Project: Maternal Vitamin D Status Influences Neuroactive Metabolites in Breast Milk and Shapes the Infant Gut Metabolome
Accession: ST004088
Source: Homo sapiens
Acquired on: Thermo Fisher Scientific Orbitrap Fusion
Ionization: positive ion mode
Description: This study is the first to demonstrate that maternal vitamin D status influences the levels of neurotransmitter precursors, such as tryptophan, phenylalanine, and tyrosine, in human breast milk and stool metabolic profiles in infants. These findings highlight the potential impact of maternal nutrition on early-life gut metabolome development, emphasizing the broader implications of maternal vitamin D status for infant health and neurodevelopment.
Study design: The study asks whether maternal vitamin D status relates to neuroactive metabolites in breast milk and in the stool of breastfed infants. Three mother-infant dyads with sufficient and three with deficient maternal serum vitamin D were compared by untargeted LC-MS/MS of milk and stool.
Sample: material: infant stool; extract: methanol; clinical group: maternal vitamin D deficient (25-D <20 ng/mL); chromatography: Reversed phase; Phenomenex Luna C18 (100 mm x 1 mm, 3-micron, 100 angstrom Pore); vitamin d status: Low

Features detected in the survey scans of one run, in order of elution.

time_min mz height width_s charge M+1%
22.52 399.285 6.7e4 10 1 23
22.52 497.293 5.7e4 39 - -
22.52 439.278 2.9e4 10 - -
22.53 257.625 4.6e4 10 - -
22.55 371.300 5.6e4 6 1 21
22.59 139.018 3.7e4 267 - -
22.67 279.232 1.4e5 11 1 19
22.67 482.360 1.3e5 12 1 28
22.69 236.173 5.2e4 11 - -
22.70 129.055 1.1e5 14 - -
22.72 607.413 8.6e4 10 1 40
22.72 522.355 6.2e4 13 1 27
22.72 317.180 4.5e4 11 - -
22.73 371.329 4.8e4 8 - -
22.74 147.065 8.8e4 588 - -
22.74 464.337 2.9e4 10 1 32
22.77 249.185 6.4e4 12 1 18
22.77 326.166 6.3e4 12 1 8
22.77 327.164 2.7e4 11 2 38
22.78 480.344 1.4e5 11 1 27
22.78 129.055 9.3e4 3 - -
22.78 617.386 4.4e4 10 1 34
22.78 341.305 4.2e4 10 1 26
22.78 612.431 3.8e4 11 1 45
22.78 503.357 2.9e4 10 - -
22.86 371.336 2.8e4 11 - -
22.86 129.055 1.1e5 6 - -
22.89 313.235 3.3e4 10 1 28
22.90 371.301 6.4e4 9 - -
22.91 291.253 3.1e4 14 1 26
23.00 401.290 8.2e4 10 1 27
23.00 526.313 6.1e4 192 - -
23.02 129.055 1.1e5 5 - -
23.02 217.105 8.9e4 170 1 10
23.02 201.993 4.0e4 23 - -
23.03 371.301 6.4e4 8 - -
23.04 102.034 4.3e4 83 - -
23.04 184.986 4.2e4 334 - -
23.07 129.055 1.0e5 11 - -
23.09 415.320 1.1e5 11 1 34
23.09 433.331 6.1e4 11 1 33
23.09 451.341 5.6e4 11 1 34
23.11 587.285 1.5e5 12 - -
23.12 371.301 5.5e4 5 - -
23.12 397.310 2.8e4 11 - -
23.18 371.329 5.3e4 4 - -
23.18 383.331 4.2e4 64 - -
23.23 468.308 4.2e4 11 1 30
23.24 371.330 5.3e4 8 - -
23.27 365.136 4.6e4 21 - -
23.28 163.075 5.3e4 24 - -
23.29 343.154 3.8e4 21 1 27
23.30 574.340 2.9e4 24 - -
23.32 272.258 6.3e4 10 - -
23.32 510.355 1.4e5 10 1 31
23.35 317.209 2.9e4 10 1 25
23.37 111.117 5.8e4 12 - -
23.37 161.133 3.8e4 12 - -
23.38 193.159 1.0e5 12 1 17
23.38 393.196 7.5e4 14 1 25
23.38 295.227 5.2e4 13 1 22
23.38 167.143 4.3e4 10 - -
23.38 353.177 3.2e4 14 - -
23.38 163.148 2.8e4 12 - -
23.38 151.112 2.8e4 12 - -
23.38 355.178 1.6e5 14 1 20
23.38 211.169 1.4e5 11 1 15
23.38 225.185 1.3e5 11 1 17
23.38 185.154 1.1e5 11 1 12
23.38 207.174 9.2e4 11 1 17
23.38 179.143 9.0e4 11 1 14
23.38 199.169 8.2e4 12 1 13
23.38 183.138 7.7e4 12 1 13
23.38 321.240 6.2e4 7 1 26
23.38 165.127 5.9e4 11 - -
23.38 125.133 5.5e4 11 - -
23.38 394.180 4.9e4 13 1 23
23.38 181.159 4.6e4 11 1 13
23.38 316.285 3.9e4 8 1 20
23.38 139.148 3.6e4 11 - -
23.38 221.226 3.5e4 12 - -
23.38 189.164 3.5e4 10 1 19
23.38 282.079 3.4e4 12 - -
23.39 197.154 1.0e5 11 1 15
23.39 171.138 8.4e4 11 - -
23.39 153.127 3.2e4 14 - -
23.39 149.132 3.2e4 12 - -
23.40 169.122 4.6e4 11 1 13
23.40 239.201 4.2e4 12 - -
23.41 143.107 3.2e4 12 - -
23.42 261.131 6.1e4 93 1 10
23.42 157.122 4.8e4 13 - -
23.42 175.148 4.3e4 11 - -
23.42 210.133 3.7e4 6 - -
23.42 118.123 3.7e4 34 - -
23.42 318.232 3.5e4 8 2 43
23.42 287.081 3.1e4 33 - -
23.43 189.619 1.5e5 10 2 23
23.43 147.117 2.8e4 11 - -
23.45 371.301 4.9e4 3 1 17
23.49 588.293 6.7e4 12 - -
23.49 421.232 9.4e4 10 - -
23.50 373.273 4.7e4 17 - -
23.51 444.308 2.9e4 12 - -
23.53 355.263 5.3e4 15 1 26
23.56 371.300 5.2e4 5 - -
23.57 251.237 5.7e4 9 1 20
23.57 512.467 4.3e4 10 - -
23.60 464.313 5.7e4 15 1 25
23.61 313.274 5.8e4 12 - -
23.64 475.326 8.8e4 10 - -
23.65 331.284 1.6e5 11 1 20
23.65 264.633 3.4e4 14 2 25
23.65 413.341 2.9e4 10 1 35
23.65 493.337 4.1e4 11 1 34
23.66 413.301 4.1e4 15 1 25
23.68 371.301 5.7e4 6 - -
23.68 129.055 1.0e5 36 - -
23.77 313.143 1.8e5 11 - -
23.77 599.285 1.1e5 11 - -
23.77 546.272 7.0e4 32 - -
23.78 205.086 3.6e4 13 - -
23.79 314.147 3.9e4 12 - -
23.80 600.289 4.3e4 10 1 22
23.85 129.055 9.4e4 3 - -
23.85 371.329 4.8e4 42 - -
23.85 286.238 2.9e4 10 1 22
23.87 141.983 7.9e4 416 - -
23.89 371.331 5.8e4 9 - -
23.90 129.055 1.0e5 12 - -
23.93 517.282 3.8e4 21 - -
23.95 111.522 2.8e4 24 - -
23.96 112.018 1.1e5 277 - -
23.96 207.018 3.9e4 272 - -
23.97 371.300 5.5e4 3 - -
24.00 201.993 3.5e4 8 - -
24.02 399.326 2.7e4 11 1 34
24.04 371.301 6.1e4 7 1 23
24.04 111.522 2.7e4 42 - -
24.06 124.087 1.1e5 142 - -
24.06 273.185 9.1e4 12 - -
24.13 279.232 7.0e4 14 1 20
24.13 297.242 8.9e4 35 1 24
24.13 361.222 3.7e4 10 - -
24.13 589.291 3.4e4 7 - -
24.14 599.285 8.9e4 11 1 36
24.16 524.370 8.0e4 12 - -
24.16 165.991 3.7e4 275 - -
24.17 331.284 1.7e5 12 1 23
24.17 313.274 7.4e4 11 1 18
24.18 475.326 5.2e4 11 1 32
24.18 383.204 3.5e4 12 - -
24.20 586.277 1.7e5 12 - -
24.20 129.055 1.0e5 14 - -
24.21 147.065 8.2e4 56 - -
24.21 585.270 5.1e4 12 - -
24.21 301.141 4.3e4 11 1 21
24.23 205.086 1.2e5 12 1 14
24.28 341.128 5.2e4 12 1 19
24.31 385.306 3.9e4 10 - -
24.34 136.022 1.5e5 18 - -
24.34 129.055 1.0e5 5 - -
24.34 303.170 3.4e4 13 1 24
24.40 129.055 9.8e4 3 - -
24.41 147.931 4.0e4 417 - -
24.44 371.329 6.0e4 4 - -
24.45 327.271 3.1e4 111 - -
24.46 487.353 3.1e4 10 1 38
24.49 136.022 1.4e5 46 - -
24.50 129.055 1.0e5 6 - -
24.51 459.346 3.3e4 10 1 32
24.56 385.346 4.9e4 11 - -
24.61 371.301 5.2e4 4 1 22
24.62 643.586 3.8e4 79 - -
24.63 570.202 8.5e4 15 - -
24.63 311.162 5.8e4 10 2 31
24.63 490.283 5.2e4 20 1 26
24.63 572.198 3.9e4 14 1 45
24.63 567.194 3.6e4 14 - -
24.63 392.316 3.6e4 12 - -
24.63 475.252 2.8e4 13 - -
24.64 339.268 4.5e4 16 - -
24.66 371.329 5.4e4 15 - -
24.68 568.201 3.1e4 14 - -
24.69 571.205 2.7e4 13 - -
24.70 353.247 3.0e4 20 - -
24.75 371.335 3.0e4 8 - -
24.76 417.336 1.0e5 10 1 32
24.76 371.329 5.8e4 5 - -
24.76 371.328 5.7e4 9 - -
24.77 395.211 5.3e4 20 - -
24.78 129.091 3.0e4 3 - -
24.79 211.141 3.8e4 18 - -
24.79 283.323 3.1e4 3 - -
24.80 283.250 1.0e5 6 - -
24.80 283.296 5.2e4 4 - -
24.80 371.295 2.9e4 2 - -
24.81 283.227 7.9e4 2 - -
24.82 286.273 4.8e4 8 - -
24.82 121.101 4.0e4 13 - -
24.82 399.223 3.3e4 19 - -
24.83 157.122 1.4e5 13 - -
24.83 129.055 8.7e4 5 - -
24.84 241.216 1.5e5 13 - -
24.84 441.372 9.1e4 13 1 35
24.84 318.300 6.3e4 5 - -
24.84 185.190 6.0e4 12 1 16
24.84 150.386 5.9e4 8 - -
24.84 323.255 5.1e4 5 - -
24.84 623.521 5.0e4 4 1 49
24.84 349.274 4.7e4 14 - -
24.84 109.101 3.0e4 13 - -
24.85 177.164 1.5e5 12 1 14
24.85 153.127 1.5e5 12 - -
24.85 163.148 1.4e5 12 - -
24.85 149.132 1.3e5 12 1 15
24.85 191.179 1.2e5 12 1 16
24.85 135.117 9.4e4 12 1 10
24.85 199.206 9.0e4 13 1 20
24.85 223.206 8.7e4 12 1 19
24.85 150.384 7.8e4 9 - -
24.85 118.065 7.7e4 13 1 10
24.85 205.195 5.0e4 13 - -
24.85 125.096 4.3e4 11 - -
24.85 115.075 3.2e4 13 - -
24.85 151.148 3.1e4 12 - -
24.85 597.428 2.9e4 5 - -
24.85 123.117 2.7e4 13 - -
24.85 479.332 2.7e4 5 - -
24.86 129.091 5.5e4 11 - -
24.86 281.928 4.3e4 3 - -
24.86 284.607 3.8e4 5 - -
24.87 139.112 8.9e4 13 1 11
24.88 129.055 9.6e4 7 - -
24.88 284.602 8.9e4 4 - -
24.88 281.933 8.4e4 5 - -
24.88 283.294 6.0e4 4 - -
24.88 265.243 3.8e4 4 - -
24.88 111.080 2.9e4 11 - -
24.89 167.143 1.7e5 13 - -
24.89 398.220 1.4e5 18 - -
24.89 143.107 9.9e4 12 - -
24.89 601.501 5.0e4 9 - -
24.89 284.255 3.0e4 15 - -
24.90 283.277 1.1e5 3 - -
24.90 478.329 6.4e4 13 - -
24.90 283.321 4.7e4 11 1 21
24.90 200.173 4.6e4 12 - -
24.90 265.260 3.4e4 5 - -
24.91 137.132 3.3e4 11 - -
24.92 601.508 7.8e4 10 - -
24.92 371.301 5.0e4 9 - -
24.93 283.282 5.3e4 5 - -
24.94 283.203 2.9e4 6 - -
24.95 171.138 1.2e5 4 - -
24.96 396.219 3.5e4 18 1 19
24.97 283.274 1.2e5 12 - -
24.97 283.275 1.0e5 4 - -
24.97 400.215 5.8e4 18 - -
24.98 114.091 4.5e4 146 - -
24.99 371.329 5.5e4 7 - -
25.00 370.295 2.8e4 20 - -
25.08 359.285 5.4e4 43 - -
25.08 183.102 3.3e4 17 - -
25.11 327.271 3.0e4 20 - -
25.14 147.065 7.5e4 54 - -
25.14 113.964 3.5e4 100 - -
25.16 124.087 1.3e5 11 - -
25.16 371.301 4.9e4 6 1 25
25.17 112.018 8.5e4 18 - -
25.17 376.292 6.8e4 48 1 16
25.19 570.202 8.9e4 65 - -
25.20 154.990 4.5e4 107 - -
25.21 158.961 5.5e4 79 - -
25.23 144.982 1.1e5 20 - -
25.23 339.268 4.8e4 34 1 31
25.23 453.230 4.7e4 26 - -
25.23 572.198 4.0e4 47 1 37
25.23 490.283 3.4e4 43 1 29
25.23 567.194 3.1e4 33 - -
25.23 386.290 7.3e4 11 1 24
25.23 448.342 5.2e4 10 1 34
25.25 139.988 1.6e5 2 - -
25.26 136.022 1.3e5 2 - -
25.28 136.022 1.3e5 16 - -
25.28 129.055 9.6e4 12 - -
25.29 186.956 7.6e4 90 - -
25.30 371.329 6.1e4 13 - -
25.30 385.346 3.6e4 12 1 31
25.31 468.344 4.1e4 11 1 30
25.33 129.055 9.1e4 3 - -
25.34 371.330 5.1e4 9 - -
25.35 392.316 2.9e4 43 - -
25.35 124.087 1.3e5 4 - -
25.36 467.332 1.2e5 12 - -
25.41 124.087 1.3e5 3 - -
25.42 510.391 1.0e5 11 1 28
25.42 129.055 9.5e4 8 - -
25.42 508.376 5.5e4 11 - -
25.45 265.653 3.1e4 10 - -
25.46 124.087 1.2e5 3 - -
25.46 455.334 5.6e4 11 1 32
25.48 139.988 1.6e5 15 - -
25.52 132.102 4.7e4 184 - -
25.54 139.988 1.7e5 5 - -
25.54 293.247 2.8e4 17 1 21
25.61 129.055 9.6e4 2 - -
25.62 124.087 1.3e5 11 - -
25.62 228.196 3.3e4 197 - -
25.63 136.022 1.3e5 9 - -
25.65 144.982 1.2e5 28 - -
25.67 115.964 4.3e4 167 - -
25.68 129.055 9.3e4 15 - -
25.68 371.301 4.6e4 6 - -
25.69 388.342 4.0e4 134 - -
25.73 136.022 1.2e5 3 - -
25.77 147.065 7.1e4 15 1 10
25.78 448.354 5.6e4 10 1 27
25.79 415.357 3.5e4 10 - -
25.79 136.022 1.4e5 10 - -
25.79 144.982 1.3e5 6 - -
25.79 112.018 1.0e5 4 - -
25.85 403.232 5.5e4 11 - -
25.85 371.336 3.5e4 7 - -
25.86 425.214 3.8e4 10 - -
25.88 112.018 1.0e5 3 - -
25.91 269.247 1.1e5 10 1 19
25.94 213.146 3.5e4 140 - -
25.95 136.022 1.3e5 3 - -
25.98 129.055 8.6e4 3 - -
25.98 147.065 6.4e4 9 - -
26.01 112.018 9.7e4 4 - -
26.01 129.055 8.4e4 6 - -
26.03 144.982 1.4e5 14 - -
26.05 280.263 3.0e4 11 - -
26.08 124.087 1.6e5 26 - -
26.08 367.336 3.1e4 17 - -
26.09 405.300 4.9e4 9 - -
26.11 297.279 1.7e5 10 - -
26.11 129.055 8.2e4 6 - -
26.14 298.282 3.3e4 11 - -
26.15 412.306 4.4e4 12 - -
26.18 144.982 1.4e5 8 - -
26.19 124.087 1.5e5 3 - -
26.19 302.296 7.1e4 10 - -
26.21 129.055 7.6e4 2 - -
26.21 147.065 6.4e4 11 - -
26.22 358.295 9.8e4 10 1 21
26.23 399.322 4.1e4 11 - -
26.25 144.982 1.4e5 4 - -
26.26 129.055 8.0e4 3 - -
26.29 112.018 1.0e5 7 - -
26.30 420.311 8.4e4 9 1 26
26.30 223.988 4.5e4 154 - -
26.31 158.986 3.0e4 161 - -
26.31 136.022 1.3e5 6 - -
26.31 129.055 7.6e4 15 - -
26.34 156.991 7.1e4 170 - -
26.34 165.991 4.1e4 179 - -
26.35 146.980 7.6e4 80 - -
26.37 147.065 6.0e4 10 - -
26.39 124.087 1.7e5 14 - -
26.40 136.022 1.4e5 9 - -
26.40 112.018 1.1e5 13 - -
26.42 144.982 1.6e5 10 - -
26.42 186.222 3.1e4 421 - -
26.43 111.522 2.8e4 147 - -
26.44 146.980 7.3e4 7 - -
26.46 144.982 1.6e5 1 - -
26.46 141.983 7.8e4 133 - -
26.47 281.247 7.0e4 12 - -
26.47 100.510 4.7e4 97 - -
26.50 136.022 1.4e5 6 - -
26.50 522.597 4.5e4 10 - -
26.51 147.065 6.1e4 11 - -
26.51 315.272 2.9e4 10 - -
26.54 314.269 1.3e5 10 - -
26.54 371.329 6.0e4 49 - -
26.54 144.982 1.6e5 6 - -
26.54 563.393 2.8e4 11 1 50
26.55 207.018 4.6e4 178 - -
26.57 144.982 1.6e5 2 - -
26.58 112.018 1.1e5 9 - -
26.60 136.022 1.4e5 3 - -
26.60 352.321 3.3e4 14 - -
26.72 371.330 4.2e4 2 - -
26.75 112.018 9.1e4 2 - -
26.75 146.980 7.9e4 18 - -
26.75 399.326 7.0e4 7 1 30
26.77 144.982 1.6e5 18 - -
26.77 313.274 1.2e5 10 1 22
26.77 371.329 6.4e4 15 - -
26.77 417.336 5.8e4 10 1 30
26.82 129.055 6.5e4 13 - -
26.83 371.329 5.2e4 24 - -
26.88 112.018 9.4e4 3 - -
26.90 146.980 8.4e4 17 - -
26.91 443.334 3.0e4 11 1 28
26.91 136.022 1.5e5 4 - -
26.95 377.326 2.8e4 15 1 28
